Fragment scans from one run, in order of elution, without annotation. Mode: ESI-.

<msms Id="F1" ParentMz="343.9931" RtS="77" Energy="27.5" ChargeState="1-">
<masses>300.0049 343.9946 256.0152 227.9848 103.9215 245.9953 158.9634 91.9752 104.9291 118.9594 103.0535 338.1535 87.8763</masses>
<heights>999 663 592 254 217 208 205 126 105 76 73 72 61</heights>
</msms>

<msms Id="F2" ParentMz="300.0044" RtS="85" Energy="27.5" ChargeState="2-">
<masses>300.0052 256.0156 212.0261 103.9214 245.9947 104.9293 227.9843 226.9761 158.9638 87.9260 203.9607 156.0679 123.9480 91.9743 183.9942 168.0374 156.9848 168.9710 99.9500 446.6436 514.4468 201.3539 274.0262 206.2693 167.9640 106.9448 104.0914 107.7794</masses>
<heights>999 386 311 206 179 103 95 71 69 56 49 45 31 19 16 16 16 15 15 14 13 13 13 13 12 12 11 11</heights>
</msms>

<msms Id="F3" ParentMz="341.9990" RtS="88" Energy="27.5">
<masses>298.0098 341.9993 254.0203 101.9262 225.9894 102.9342 156.9684 243.9991 91.9737 116.9305 184.8235 55.9379</masses>
<heights>999 745 459 208 157 114 111 103 96 78 67 61</heights>
</msms>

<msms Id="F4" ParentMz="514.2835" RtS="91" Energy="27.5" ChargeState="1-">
<masses>514.2845 57.1451 509.3694</masses>
<heights>999 51 6</heights>
</msms>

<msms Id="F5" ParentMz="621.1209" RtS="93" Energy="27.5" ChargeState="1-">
<masses>329.0310 91.9744 311.0197 256.2910 336.1974 388.3907</masses>
<heights>999 212 143 69 62 61</heights>
</msms>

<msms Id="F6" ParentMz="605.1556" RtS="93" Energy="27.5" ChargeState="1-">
<masses>398.2237 91.9743 453.4068 432.1035 304.2966 350.1088 61.9108 70.0753</masses>
<heights>999 986 802 798 768 765 625 603</heights>
</msms>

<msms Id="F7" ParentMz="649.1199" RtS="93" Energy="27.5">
<masses>313.0655 357.0294 291.0835 91.9736 348.8391 269.0747 225.0882 245.2623</masses>
<heights>999 688 265 243 108 91 89 78</heights>
</msms>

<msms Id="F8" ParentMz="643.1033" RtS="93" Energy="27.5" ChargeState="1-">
<masses>351.0126 291.0830 91.9773 273.0735 292.1872 477.5806 314.2357 307.8161</masses>
<heights>999 293 83 64 52 44 43 42</heights>
</msms>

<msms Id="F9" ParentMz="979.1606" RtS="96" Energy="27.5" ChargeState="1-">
<masses>687.0692 313.0672 146.0614 91.9776 633.4031 91.9726 124.8774 632.0405 509.3629 269.1706 335.0492</masses>
<heights>999 366 359 350 321 320 295 282 280 278 252</heights>
</msms>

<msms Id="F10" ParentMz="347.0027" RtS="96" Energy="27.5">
<masses>328.9937 257.0073 347.0036 91.9729 315.2088 124.9910 231.9197 76.8786 155.9559 54.0650</masses>
<heights>999 677 672 208 134 130 126 108 104 89</heights>
</msms>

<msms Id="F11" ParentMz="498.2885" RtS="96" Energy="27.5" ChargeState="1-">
<masses>498.2894 435.8818 91.9769 82.0291 108.9122 185.2203</masses>
<heights>999 17 14 13 12 12</heights>
</msms>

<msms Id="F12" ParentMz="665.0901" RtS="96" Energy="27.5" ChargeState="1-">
<masses>291.0835 313.0663 273.0709 373.0006 329.0392 91.9728 565.6869 159.1153 459.8960 279.1894 247.0931 143.8936 119.9710</masses>
<heights>999 530 230 221 201 195 147 145 140 119 116 112 110</heights>
</msms>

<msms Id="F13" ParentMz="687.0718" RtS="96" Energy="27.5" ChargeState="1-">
<masses>313.0662 335.0489 291.0572 91.9741 225.0874 187.0122 146.0637 66.9914</masses>
<heights>999 498 428 359 350 260 257 202</heights>
</msms>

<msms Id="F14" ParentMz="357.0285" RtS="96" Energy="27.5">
<masses>357.0292 285.0443 245.0513 289.0434 329.0357 91.9768 266.9996 248.0129 182.1068 135.8530 53.9964</masses>
<heights>999 86 52 41 41 38 34 32 31 31 23</heights>
</msms>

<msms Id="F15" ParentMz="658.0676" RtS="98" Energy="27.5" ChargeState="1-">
<masses>343.9957 91.9732 91.9792 407.2454 617.6731 259.0422 80.0597</masses>
<heights>999 441 264 203 199 179 162</heights>
</msms>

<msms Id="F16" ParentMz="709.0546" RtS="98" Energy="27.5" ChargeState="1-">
<masses>91.9776 91.9719 428.4599 116.1406</masses>
<heights>999 625 352 273</heights>
</msms>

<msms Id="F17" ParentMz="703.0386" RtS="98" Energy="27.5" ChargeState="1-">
<masses>91.9755 469.1713 449.9034 174.7919 293.9801 313.0614 99.1364 95.0333</masses>
<heights>999 715 633 625 599 563 526 504</heights>
</msms>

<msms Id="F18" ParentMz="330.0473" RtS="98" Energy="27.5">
<masses>312.0234 302.0390 232.0132 310.0425 155.0158 96.9935 175.0222 91.9757 284.0288 156.0168 176.0234 97.9931 301.0359 286.0439 215.0088 231.0139 290.0371 105.0183 242.8073</masses>
<heights>999 870 837 701 553 515 486 326 301 283 255 219 216 205 193 169 168 140 129</heights>
</msms>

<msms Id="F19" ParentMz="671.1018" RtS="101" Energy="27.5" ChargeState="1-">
<masses>335.0484 91.9722 91.9781 313.0647 291.0579 520.4988 74.8967 171.1874 581.1020 104.9457 93.8691</masses>
<heights>999 687 635 494 451 402 354 332 331 291 281</heights>
</msms>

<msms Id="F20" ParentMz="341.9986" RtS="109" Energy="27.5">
<masses>298.0097 341.9987 254.0199 101.9257 225.9901 102.9339 91.9778 91.9728 156.9686 243.9982 177.1945 57.0617 54.9657</masses>
<heights>999 860 456 224 199 117 113 112 109 108 79 76 69</heights>
</msms>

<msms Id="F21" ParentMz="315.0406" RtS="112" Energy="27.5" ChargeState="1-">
<masses>315.0415 271.0516 289.0626 199.0317 227.0622</masses>
<heights>999 119 33 14 12</heights>
</msms>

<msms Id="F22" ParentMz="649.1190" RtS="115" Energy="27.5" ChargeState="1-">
<masses>313.0656 357.0279 291.0851 91.9753 556.8171 251.2446 271.2936</masses>
<heights>999 742 296 283 178 168 159</heights>
</msms>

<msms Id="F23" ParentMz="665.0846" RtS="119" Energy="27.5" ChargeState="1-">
<masses>291.0823 91.9737 273.0730 91.9789 204.9175 520.1828 163.0395</masses>
<heights>999 840 409 334 321 321 260</heights>
</msms>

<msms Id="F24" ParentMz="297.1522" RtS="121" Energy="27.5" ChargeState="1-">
<masses>297.1531 183.0128</masses>
<heights>999 20</heights>
</msms>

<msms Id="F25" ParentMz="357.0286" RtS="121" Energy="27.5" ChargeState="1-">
<masses>357.0296 329.0357 245.0527 285.0448 91.9738 289.0444</masses>
<heights>999 86 76 62 43 39</heights>
</msms>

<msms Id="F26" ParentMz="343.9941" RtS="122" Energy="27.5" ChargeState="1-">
<masses>300.0051 343.9950 256.0153 227.9842 103.9214 245.9945 158.9635 104.9293 274.0257 212.0258 271.9743 226.9765 87.9257 167.9633 203.9605 227.9617 91.9764 184.9431 123.9472 99.9498 183.9946 185.0034 200.0287 142.9682 105.9368 170.0153 87.9180 182.0158</masses>
<heights>999 642 555 200 192 151 141 86 78 75 62 43 38 38 25 21 19 18 18 17 14 14 14 12 12 12 11 11</heights>
</msms>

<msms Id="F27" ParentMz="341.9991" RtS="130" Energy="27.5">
<masses>298.0097 342.0002 254.0209 91.9754 101.9262 225.9901 89.9776 71.0306 56.9208</masses>
<heights>999 629 475 227 214 170 107 105 95</heights>
</msms>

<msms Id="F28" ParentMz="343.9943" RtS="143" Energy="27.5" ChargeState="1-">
<masses>300.0050 343.9949 256.0154 227.9838 103.9215 158.9635 245.9942 104.9292 212.0267 274.0262 271.9734 87.9260 167.9635 203.9604 325.9936 226.9766 91.9743 172.9783 244.0174 200.0260 94.0626 76.1062</masses>
<heights>999 637 501 236 211 141 138 97 87 66 48 48 41 32 26 24 24 19 17 16 15 15</heights>
</msms>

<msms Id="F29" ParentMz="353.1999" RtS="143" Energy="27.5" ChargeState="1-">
<masses>353.2005 96.9609 91.9781 263.0007 91.9734 280.6986 317.7621 142.9716 96.9374 68.9383</masses>
<heights>999 56 24 19 18 16 15 14 12 11</heights>
</msms>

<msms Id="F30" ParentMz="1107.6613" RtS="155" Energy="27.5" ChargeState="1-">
<masses>279.2330 303.2330 528.3093 504.3094 91.9778 224.0697 91.9714 242.0798 769.7015 787.7365 128.0308 683.9668 543.2521 227.2189</masses>
<heights>999 745 516 511 155 83 73 48 45 42 41 40 37 36</heights>
</msms>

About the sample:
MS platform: Thermo Q Exactive Orbitrap
Run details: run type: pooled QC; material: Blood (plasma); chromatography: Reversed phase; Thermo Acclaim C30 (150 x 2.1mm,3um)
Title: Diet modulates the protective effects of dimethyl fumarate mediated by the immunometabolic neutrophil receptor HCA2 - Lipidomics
